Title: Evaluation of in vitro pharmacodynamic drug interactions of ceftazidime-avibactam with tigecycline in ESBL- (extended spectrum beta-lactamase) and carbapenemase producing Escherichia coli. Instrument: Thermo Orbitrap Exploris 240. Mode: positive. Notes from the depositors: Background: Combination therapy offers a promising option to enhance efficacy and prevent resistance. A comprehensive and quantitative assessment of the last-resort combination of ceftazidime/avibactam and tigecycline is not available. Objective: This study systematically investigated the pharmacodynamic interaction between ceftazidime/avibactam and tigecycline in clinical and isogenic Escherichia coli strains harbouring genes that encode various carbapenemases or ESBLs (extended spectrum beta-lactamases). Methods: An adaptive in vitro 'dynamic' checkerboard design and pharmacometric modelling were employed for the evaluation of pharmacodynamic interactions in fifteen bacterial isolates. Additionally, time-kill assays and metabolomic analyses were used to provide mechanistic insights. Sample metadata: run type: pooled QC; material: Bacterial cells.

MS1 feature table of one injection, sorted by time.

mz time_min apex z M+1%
245.1924 2.48 3.6e6 1 15
199.1805 2.48 2.1e6 1 17
305.1494 2.48 1.5e6 - -
576.3963 2.48 9.5e5 1 29
590.3545 2.48 7.5e5 - -
618.3493 2.48 6.5e5 - -
358.2084 2.49 1.5e6 1 18
544.3338 2.49 1.4e6 - -
245.1353 2.49 1.2e6 - -
323.1389 2.49 1.1e6 - -
377.2262 2.49 9.1e5 - -
245.2390 2.51 1.2e6 1 20
228.4184 2.51 8.4e5 - -
245.2041 2.51 8.3e5 - -
562.3807 2.51 7.8e5 - -
245.1694 2.51 6.9e5 - -
505.2293 2.51 6.5e5 - -
87.0997 2.52 1.2e6 - -
89.0419 2.52 9.7e5 - -
445.3020 2.52 7.4e5 - -
118.1226 2.54 2.0e6 - -
392.1929 2.54 1.5e6 - -
227.1390 2.55 3.7e6 1 13
231.1585 2.55 7.3e5 - -
558.3859 2.57 1.5e6 1 36
566.3658 2.57 1.1e6 - -
360.1917 2.57 9.5e5 - -
268.1292 2.58 3.5e6 1 16
740.4908 2.58 2.7e6 1 34
574.4172 2.58 1.7e6 1 26
461.2733 2.58 1.7e6 - -
580.3820 2.58 1.0e6 - -
641.4226 2.58 7.5e5 - -
561.4048 2.58 6.6e5 - -
228.1707 2.60 1.5e6 - -
258.1445 2.60 9.8e5 - -
94.0650 2.60 8.0e5 - -
477.2470 2.60 7.1e5 - -
137.0457 2.61 6.1e6 1 5
251.1418 2.61 1.8e6 - -
251.1609 2.61 1.4e6 - -
306.1083 2.61 1.4e6 - -
87.0996 2.61 9.4e5 - -
132.1018 2.63 7.0e6 - -
468.2451 2.63 1.1e6 1 22
245.1326 2.63 7.5e5 - -
498.3283 2.63 6.7e5 - -
578.3657 2.64 4.2e6 1 36
766.5062 2.64 2.9e6 1 45
183.1127 2.64 1.9e6 - -
253.1573 2.64 1.7e6 - -
228.4167 2.64 9.2e5 - -
186.1025 2.64 6.5e5 - -
251.2050 2.64 6.1e5 - -
251.1568 2.66 2.3e6 - -
715.4226 2.66 1.2e6 1 39
366.1788 2.66 1.2e6 - -
169.1334 2.66 9.4e5 - -
259.1108 2.66 7.0e5 - -
287.1600 2.68 2.1e6 - -
385.2808 2.68 1.2e6 1 25
659.4329 2.68 6.4e5 - -
229.1182 2.69 6.1e6 1 10
293.1130 2.69 3.3e6 1 15
300.1552 2.69 1.9e6 - -
643.4382 2.71 3.2e6 1 36
405.1655 2.71 9.2e5 - -
677.4198 2.71 6.0e5 - -
457.2290 2.72 2.4e6 1 23
329.2200 2.72 2.2e6 - -
530.3180 2.72 7.7e5 - -
627.3704 2.74 6.2e5 1 41
557.3734 2.75 9.7e5 - -
403.1529 2.75 6.8e5 - -
121.0759 2.75 6.3e5 - -
798.4596 2.75 6.0e5 - -
619.3078 2.75 5.8e5 - -
328.2099 2.77 1.9e6 - -
166.0722 2.77 1.2e6 - -
521.2236 2.77 9.4e5 1 49
180.1494 2.77 6.6e5 - -
166.0862 2.79 6.0e6 - -
120.0806 2.79 1.8e6 - -
229.1470 2.79 1.1e6 - -
279.1595 2.79 1.1e6 - -
653.3857 2.79 6.8e5 1 57
390.2499 2.79 6.0e5 - -
360.1953 2.80 5.2e6 - -
70.0650 2.80 4.3e6 - -
325.1755 2.80 1.8e6 - -
251.1419 2.80 1.8e6 - -
326.1708 2.80 1.6e6 - -
578.3180 2.80 7.9e5 1 45
251.0968 2.80 6.5e5 - -
554.3179 2.80 6.2e5 - -
594.3852 2.80 6.0e5 - -
61.0395 2.82 1.4e6 - -
539.3183 2.82 1.0e6 1 38
231.1585 2.82 8.3e5 - -
647.3280 2.82 7.1e5 1 63
370.1688 2.83 1.4e6 - -
229.1470 2.83 1.1e6 - -
254.1174 2.83 1.0e6 1 22
280.1676 2.83 6.7e5 - -
90.0549 2.85 3.2e6 - -
361.1985 2.85 9.3e5 - -
687.4097 2.85 5.9e5 1 52
253.1538 2.85 5.8e5 - -
247.1189 2.86 1.8e6 1 17
251.1433 2.86 1.6e6 - -
124.0392 2.86 1.5e6 - -
749.4067 2.86 1.2e6 - -
288.0978 2.86 9.3e5 - -
183.1491 2.86 9.0e5 - -
558.3279 2.88 2.1e6 - -
306.1083 2.88 1.9e6 1 31
599.3278 2.88 7.2e5 - -
252.1475 2.89 3.3e6 - -
120.0807 2.89 2.2e6 - -
156.1130 2.89 1.6e6 - -
231.1624 2.89 1.5e6 - -
272.1392 2.89 6.9e5 - -
493.2269 2.89 6.7e5 - -
701.4074 2.91 1.4e6 - -
721.3870 2.92 1.5e6 1 47
559.3317 2.92 7.5e5 - -
741.4287 2.94 1.0e6 1 52
378.2134 2.96 1.4e6 - -
513.2679 2.96 1.0e6 - -
699.3912 2.96 8.6e5 - -
388.2077 2.96 6.7e5 - -
164.0705 2.96 6.5e5 - -
408.2492 2.97 6.8e6 1 24
240.1018 2.97 6.5e6 1 18
644.3760 2.97 1.9e6 1 50
231.1624 2.97 1.4e6 - -
721.4486 2.97 9.0e5 1 42
265.1446 2.97 8.6e5 - -
86.0963 2.99 6.3e6 - -
350.2073 2.99 6.0e6 1 18
261.0903 2.99 4.2e6 - -
120.0807 2.99 3.5e6 1 9
362.2110 2.99 9.1e5 - -
735.3912 2.99 8.8e5 - -
144.0654 2.99 7.1e5 - -
289.1757 2.99 6.7e5 - -
319.2055 2.99 6.6e5 - -
554.2815 2.99 6.1e5 - -
206.1175 2.99 6.1e5 - -
358.1430 2.99 5.9e5 - -
624.3970 3.00 8.1e5 1 35
445.3019 3.02 2.5e6 1 30
85.0759 3.02 1.4e6 - -
245.1284 3.02 1.1e6 1 26
521.1730 3.02 8.8e5 1 35
580.3702 3.02 8.4e5 1 40
607.3807 3.02 8.3e5 - -
173.1284 3.02 7.9e5 - -
235.1440 3.02 7.8e5 - -
416.2155 3.02 7.8e5 - -
526.2739 3.02 7.4e5 - -
658.3788 3.02 7.0e5 1 45
787.4586 3.02 6.4e5 1 30
266.1514 3.02 6.0e5 - -
233.1494 3.02 5.8e5 - -
719.4329 3.03 7.1e5 - -
219.1492 3.03 6.9e5 - -
622.3804 3.05 1.8e6 1 47
229.1483 3.05 1.1e6 - -
209.1284 3.05 8.8e5 - -
638.4117 3.05 5.8e5 - -
285.1344 3.06 3.8e6 1 20
525.2704 3.06 2.8e6 - -
189.1022 3.06 7.0e5 - -
287.1712 3.13 4.6e6 1 14
396.1952 3.13 1.9e6 1 26
556.3337 3.13 1.1e6 - -
733.3776 3.13 6.1e5 - -
342.2134 3.16 1.4e6 - -
229.1485 3.16 1.2e6 - -
231.1623 3.17 1.8e6 - -
229.1472 3.17 1.3e6 - -
104.0528 3.17 1.0e6 - -
227.1253 3.17 7.5e5 - -
264.1457 3.19 6.5e6 - -
315.0830 3.20 6.0e5 - -
429.2820 3.22 1.2e6 1 22
357.1656 3.22 1.1e6 - -
265.1383 3.24 2.8e6 1 13
60.0443 3.24 1.3e6 - -
229.1642 3.24 6.3e5 - -
217.1368 3.24 6.1e5 - -
415.2550 3.25 1.7e6 - -
619.3443 3.27 9.4e5 1 43
229.1474 3.30 1.4e6 - -
586.2871 3.31 6.4e5 1 55
70.0650 3.33 4.2e6 - -
556.3701 3.33 3.1e6 1 31
185.1284 3.33 1.5e6 - -
487.3124 3.33 1.3e6 - -
417.2165 3.33 1.1e6 1 25
641.4226 3.33 9.6e5 - -
313.1546 3.33 8.5e5 1 26
84.0807 3.33 5.9e5 - -
305.1493 3.34 2.1e6 - -
346.2335 3.34 1.9e6 - -
249.0903 3.34 1.4e6 1 18
227.1754 3.34 9.5e5 1 20
655.4384 3.34 7.9e5 1 32
186.0873 3.36 1.8e6 - -
231.1621 3.37 3.2e6 - -
413.2758 3.41 3.2e6 - -
643.4383 3.41 3.0e6 1 38
120.0807 3.41 1.3e6 - -
445.3019 3.41 1.3e6 - -
584.3220 3.41 7.3e5 1 51
213.1598 3.42 3.1e6 - -
726.3694 3.42 7.9e5 1 36
297.1266 3.44 6.5e6 1 16
578.3549 3.44 1.7e6 1 44
560.4016 3.44 5.9e5 - -
105.1039 3.45 7.1e5 - -
403.1499 3.47 4.8e6 1 21
359.1600 3.47 1.9e6 - -
633.3124 3.47 1.7e6 1 42
414.2793 3.47 7.8e5 - -
120.0807 3.51 1.3e6 - -
653.4205 3.51 9.3e5 - -
316.2106 3.51 8.2e5 - -
437.3697 3.53 2.2e6 1 21
534.4220 3.53 8.1e5 - -
156.0767 3.53 7.2e5 - -
316.2348 3.53 7.0e5 - -
207.2067 3.53 6.6e5 - -
104.1216 3.53 6.4e5 - -
619.4749 3.53 5.9e5 1 50
171.1492 3.54 4.2e6 1 12
104.1092 3.54 1.2e6 - -
542.3910 3.54 8.8e5 - -
550.3344 3.56 3.5e6 - -
459.2600 3.56 3.4e6 1 28
552.3503 3.56 5.9e5 - -
231.1625 3.57 6.9e6 - -
302.2073 3.57 2.3e6 1 23
121.0647 3.57 1.8e6 - -
482.2969 3.57 1.5e6 1 29
104.1095 3.57 1.5e6 - -
231.1205 3.57 1.4e6 - -
259.1653 3.57 1.2e6 - -
245.1283 3.57 1.0e6 - -
364.1865 3.57 9.2e5 1 34
281.0987 3.57 8.8e5 - -
104.0921 3.57 5.9e5 - -
617.4222 3.57 5.9e5 - -
399.2601 3.59 4.7e6 1 25
231.2163 3.59 1.5e6 - -
229.0975 3.59 1.2e6 - -
570.3029 3.59 8.0e5 - -
70.0650 3.61 4.8e6 - -
651.4069 3.61 3.0e6 1 31
338.2048 3.61 2.5e6 - -
231.2191 3.61 2.0e6 - -
354.1789 3.61 1.6e6 - -
532.3700 3.61 1.5e6 1 29
551.3381 3.61 1.2e6 - -
567.3579 3.61 1.2e6 - -
73.0840 3.61 9.7e5 - -
562.3807 3.61 9.5e5 - -
358.1736 3.61 8.0e5 - -
138.0913 3.61 6.2e5 - -
247.1439 3.62 2.3e6 - -
564.3387 3.62 2.0e6 1 32
120.0807 3.62 1.4e6 - -
557.4016 3.62 1.2e6 - -
270.1813 3.62 9.2e5 - -
231.1777 3.64 7.1e6 - -
231.1822 3.64 1.6e6 - -
219.1491 3.64 1.4e6 1 22
106.0498 3.64 1.3e6 - -
497.2424 3.64 1.2e6 1 26
228.4162 3.64 1.2e6 - -
231.1626 3.65 7.0e6 - -
130.0974 3.65 6.1e6 - -
566.3544 3.65 3.7e6 - -
72.0794 3.65 3.7e6 - -
629.4225 3.65 1.3e6 1 34
236.1159 3.65 1.2e6 - -
585.4077 3.65 1.1e6 - -
272.1964 3.67 6.6e5 - -
374.1475 3.67 5.8e5 - -
185.1648 3.70 4.2e6 1 16
270.2019 3.70 1.7e6 - -
560.3288 3.70 8.0e5 - -
231.2168 3.71 2.1e6 - -
87.0997 3.71 1.2e6 - -
231.1878 3.71 8.4e5 - -
491.2861 3.73 7.1e6 - -
271.1894 3.73 3.4e6 - -
231.1799 3.73 2.8e6 - -
231.1223 3.73 2.0e6 - -
231.1628 3.74 7.1e6 - -
233.1770 3.74 4.4e6 - -
112.0868 3.74 2.9e6 1 9
231.1826 3.74 1.5e6 - -
86.0947 3.74 1.2e6 - -
461.3332 3.74 1.1e6 - -
548.3649 3.74 8.8e5 - -
279.1336 3.74 8.3e5 - -
769.5391 3.74 6.0e5 - -
232.1673 3.76 6.7e6 - -
270.1836 3.76 1.6e6 - -
723.3915 3.76 1.1e6 1 50
639.4189 3.76 9.3e5 - -
461.2426 3.78 3.6e6 1 31
231.1844 3.78 1.1e6 - -
272.1924 3.78 5.8e5 - -
492.2897 3.79 1.9e6 - -
342.2496 3.79 1.2e6 - -
200.1280 3.79 1.1e6 - -
231.1546 3.79 8.8e5 - -
231.1240 3.79 8.1e5 - -
69.0697 3.79 5.9e5 - -
231.1640 3.81 5.7e6 - -
352.1630 3.82 7.6e5 - -
385.2444 3.84 4.0e6 - -
221.0920 3.85 4.8e6 - -
493.2289 3.85 2.1e6 1 29
87.0997 3.87 1.6e6 - -
259.1287 3.87 7.0e5 - -
639.4052 3.87 6.4e5 - -
627.4069 3.88 1.9e6 1 30
271.1764 3.88 1.5e6 - -
386.2479 3.88 8.2e5 - -
196.0967 3.88 6.6e5 - -
166.0861 3.91 7.6e6 - -
542.3543 3.91 2.0e6 - -
222.0953 3.91 6.7e5 - -
160.1331 3.93 3.4e6 1 11
221.1033 3.93 9.6e5 - -
131.1178 3.95 2.8e6 1 8
426.2022 3.96 1.8e6 1 34
779.5125 3.96 9.4e5 - -
543.3580 3.96 6.0e5 - -
272.1991 3.98 8.5e5 - -
327.2105 4.01 3.6e6 - -
380.2178 4.01 6.5e5 - -
211.1441 4.02 2.2e6 1 20
442.2657 4.04 1.7e6 1 22
84.0807 4.04 6.0e5 - -
532.3101 4.05 1.3e6 1 27
159.1127 4.05 6.0e5 - -
738.4751 4.07 3.0e6 1 38
576.3415 4.07 1.4e6 - -
229.1686 4.07 1.1e6 - -
454.2656 4.07 7.8e5 - -
348.1951 4.08 1.4e6 1 17
548.2840 4.08 1.0e6 - -
229.0617 4.08 6.7e5 - -
752.5101 4.12 6.2e5 - -
339.1661 4.13 3.8e6 1 18
229.2454 4.13 7.0e5 - -
435.1760 4.13 6.2e5 - -
295.1762 4.15 2.7e6 - -
392.1927 4.15 7.9e5 - -
355.1499 4.16 2.2e6 - -
751.5066 4.18 1.3e6 - -
596.3287 4.18 6.8e5 - -
229.1403 4.19 1.9e6 - -
554.3543 4.19 8.6e5 - -
311.1599 4.19 8.2e5 - -
570.3492 4.19 7.3e5 - -
229.1642 4.21 4.7e6 - -
635.4120 4.21 4.5e6 1 30
395.2371 4.21 4.1e6 - -
229.2005 4.21 3.3e6 - -
229.1053 4.21 2.8e6 - -
229.1358 4.21 1.8e6 - -
583.2969 4.21 1.6e6 - -
229.1782 4.21 1.0e6 - -
242.1781 4.21 5.8e5 - -
228.4159 4.22 1.3e6 - -
416.2154 4.22 1.2e6 - -
267.1105 4.22 7.5e5 - -
229.2028 4.24 3.6e6 - -
229.1418 4.24 2.2e6 - -
251.1367 4.24 1.9e6 - -
656.3652 4.24 1.1e6 1 36
467.2977 4.24 9.4e5 - -
547.3528 4.24 6.8e5 - -
231.1586 4.25 6.4e6 - -
229.1443 4.25 5.3e6 - -
229.1663 4.25 4.1e6 - -
583.3920 4.25 1.3e6 1 33
231.1547 4.25 1.2e6 - -
219.1338 4.25 8.1e5 - -
479.2839 4.25 7.8e5 - -
587.3871 4.27 1.4e6 1 39
543.3608 4.27 9.8e5 - -
270.1811 4.27 9.1e5 - -
396.2400 4.27 8.8e5 - -
